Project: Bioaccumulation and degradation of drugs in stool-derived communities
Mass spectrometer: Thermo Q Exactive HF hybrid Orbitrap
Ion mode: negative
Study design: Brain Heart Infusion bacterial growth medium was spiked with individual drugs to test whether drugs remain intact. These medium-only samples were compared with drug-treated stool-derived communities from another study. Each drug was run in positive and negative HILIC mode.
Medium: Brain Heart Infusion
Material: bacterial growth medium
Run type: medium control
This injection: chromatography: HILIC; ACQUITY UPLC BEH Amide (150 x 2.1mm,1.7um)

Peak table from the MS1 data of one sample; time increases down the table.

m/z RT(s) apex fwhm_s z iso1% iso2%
245.012 20 8.9e6 1 1 10 4
190.928 20 6.7e6 4 1 3 -
146.938 20 4.6e6 4 - - -
231.931 20 3.7e6 1 - - -
132.020 20 2.0e6 1 - - -
218.997 21 4.8e7 2 1 7 4
273.008 21 2.9e7 1 1 10 4
258.992 21 9.2e6 1 1 11 4
257.013 21 8.0e6 1 1 11 5
91.003 21 3.6e6 5 - - -
168.020 21 3.4e6 1 1 8 -
217.017 21 1.5e7 2 1 9 5
204.981 21 2.5e8 2 1 6 4
203.002 21 3.1e7 3 1 7 5
93.009 21 2.9e7 2 1 5 -
242.997 21 5.9e6 2 1 9 4
125.023 21 3.9e6 2 - - -
246.992 21 3.5e6 2 1 7 4
261.007 21 3.3e6 3 1 10 16
259.028 21 2.6e6 2 1 11 -
244.976 21 2.5e6 2 - - -
284.938 22 2.5e6 2 - - -
394.975 22 1.5e6 2 - - -
188.986 22 3.0e8 2 1 6 4
109.028 22 7.2e6 2 1 7 -
268.943 22 4.9e6 2 - - -
378.980 22 2.8e6 2 - - -
288.911 22 2.8e6 2 1 11 -
163.025 22 1.6e6 2 - - -
189.985 22 1.6e6 2 - - -
230.997 23 2.4e7 2 1 9 4
287.023 23 6.3e6 2 1 10 -
283.028 23 3.2e6 2 - - -
171.031 23 1.7e6 2 - - -
199.007 23 1.9e7 2 1 9 4
230.013 23 1.7e7 2 1 6 4
215.002 23 4.0e6 2 1 9 -
91.029 23 7.6e6 2 - - -
164.046 23 4.1e6 2 - - -
352.086 23 3.2e6 2 1 19 -
